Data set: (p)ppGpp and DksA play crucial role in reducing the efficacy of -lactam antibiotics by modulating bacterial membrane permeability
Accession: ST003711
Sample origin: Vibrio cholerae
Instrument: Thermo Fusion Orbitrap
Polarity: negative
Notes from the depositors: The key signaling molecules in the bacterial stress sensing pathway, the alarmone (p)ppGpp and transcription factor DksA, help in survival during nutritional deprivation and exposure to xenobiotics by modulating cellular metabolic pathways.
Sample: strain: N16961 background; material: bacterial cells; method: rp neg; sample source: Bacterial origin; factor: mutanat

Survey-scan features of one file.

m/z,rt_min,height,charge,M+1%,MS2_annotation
428.9973,9.59,3.6e4,-,-,
587.0135,9.62,7.0e4,-,-,
340.9842,9.62,6.2e4,-,-,
551.0323,9.62,4.7e4,-,-,
437.0030,9.62,4.5e4,-,-,
502.9950,9.62,4.1e4,-,-,
470.9887,9.62,4.0e4,-,-,
531.0260,9.62,3.9e4,-,-,
285.1263,9.65,2.4e5,-,-,
572.9979,9.65,5.8e4,-,-,
605.0043,9.65,5.5e4,-,-,
581.0229,9.65,4.2e4,-,-,
194.0822,9.68,1.1e6,-,-,C10H12NO3-
146.9658,9.68,3.4e5,-,-,
323.2593,9.68,1.1e5,1,20,C20H35O3-
660.4613,9.71,9.8e4,-,-,
619.0198,9.71,7.1e4,-,-,
633.0356,9.71,4.7e4,-,-,
549.0167,9.71,4.2e4,-,-,
454.9937,9.71,3.8e4,-,-,
529.0106,9.71,3.8e4,-,-,
291.1604,9.74,1.9e5,-,-,C17H23O4-
637.0105,9.74,6.4e4,-,-,
651.0262,9.74,5.6e4,-,-,
669.0168,9.74,4.9e4,-,-,
567.0073,9.74,4.2e4,-,-,
687.0075,9.74,3.8e4,-,-,
683.0323,9.74,3.7e4,-,-,
622.9948,9.74,3.6e4,-,-,
353.2158,9.77,7.0e4,-,-,C20H33O3S-
390.9812,9.77,4.3e4,-,-,
547.0014,9.80,3.8e4,-,-,
391.2436,9.83,7.8e4,-,-,
584.9979,9.86,3.7e4,-,-,
688.4925,9.89,1.1e6,1,40,
756.4800,9.89,1.0e5,1,41,
655.0012,9.89,4.3e4,-,-,
599.0136,9.89,4.1e4,-,-,
824.4676,9.89,3.8e4,1,53,
422.3279,9.92,7.7e5,1,27,
266.1036,9.92,2.4e5,-,-,
112.9854,9.98,1.3e6,-,-,C2F3O2-
215.1653,9.98,2.0e5,-,-,C12H23O3-
693.4716,10.01,7.1e4,1,44,
787.4748,10.01,6.9e4,1,40,
233.1548,10.04,4.7e5,1,16,
646.4541,10.04,5.5e4,-,-,
295.1375,10.07,8.1e4,-,-,
379.1563,10.10,3.8e4,-,-,
645.4504,10.13,1.6e5,-,-,PA 32:1; C35H67O8P [M-H]-
283.1375,10.13,1.6e5,1,16,C15H23O3S-
313.2386,10.13,1.0e5,-,-,
717.4716,10.13,9.6e4,1,40,PG 32:2; C38H71O10P [M-H]-
293.1796,10.13,8.1e4,-,-,
481.2574,10.16,1.3e5,1,27,LPG 16:1; C22H43O9P [M-H]-
850.4832,10.16,8.9e4,1,39,
241.1811,10.19,4.0e5,1,13,C14H25O3-
782.4957,10.19,3.2e5,1,44,C40H74NNaO10P-
714.5082,10.22,3.5e6,1,44,
748.5226,10.22,5.8e4,-,-,
265.1979,10.28,9.5e4,-,-,
265.1480,10.31,6.4e7,1,14,
333.1354,10.31,8.3e5,1,13,
270.2071,10.31,2.3e5,-,-,
350.1255,10.31,1.5e5,1,14,
553.2853,10.31,1.3e5,-,-,C24H50NaO8S2-
401.1227,10.31,9.2e4,1,16,
980.6639,10.31,6.9e4,1,58,
264.0023,10.31,5.1e4,-,-,
323.1067,10.31,5.0e4,-,-,
266.3012,10.31,5.0e4,-,-,
265.2030,10.33,6.5e4,-,-,
265.1083,10.33,5.6e4,-,-,
424.2470,10.39,3.3e5,1,19,
250.1450,10.39,2.2e5,-,-,
309.1532,10.39,1.5e5,1,19,C17H25O3S-
299.2591,10.39,6.8e4,-,-,
297.1531,10.42,1.3e7,1,17,C16H25O3S-
365.1405,10.42,2.9e5,1,16,C17H26NaO5S-
433.1279,10.42,4.7e4,-,-,
276.1606,10.45,4.0e5,-,-,
243.1967,10.48,1.3e5,-,-,
704.4876,10.48,1.2e5,1,42,
450.2628,10.54,3.3e6,1,23,
473.2827,10.54,2.0e5,1,29,
518.2502,10.54,2.0e5,-,-,
455.2417,10.54,8.4e4,1,18,
297.2436,10.54,8.0e4,-,-,
678.4718,10.57,6.0e4,1,37,C35H69NO9P-
483.2730,10.57,4.1e4,-,-,
309.1744,10.60,7.3e6,1,15,
377.1616,10.60,1.6e5,1,13,
747.5194,10.60,1.2e5,-,-,PG 34:1; C40H77O10P [M-H]-
717.5278,10.60,9.4e4,-,-,
394.1518,10.60,4.0e4,-,-,
115.9205,10.63,3.2e5,-,-,
130.9440,10.63,2.1e5,-,-,
100.9334,10.63,2.0e5,-,-,
269.2124,10.66,2.0e6,1,17,
279.1637,10.66,2.0e5,1,13,
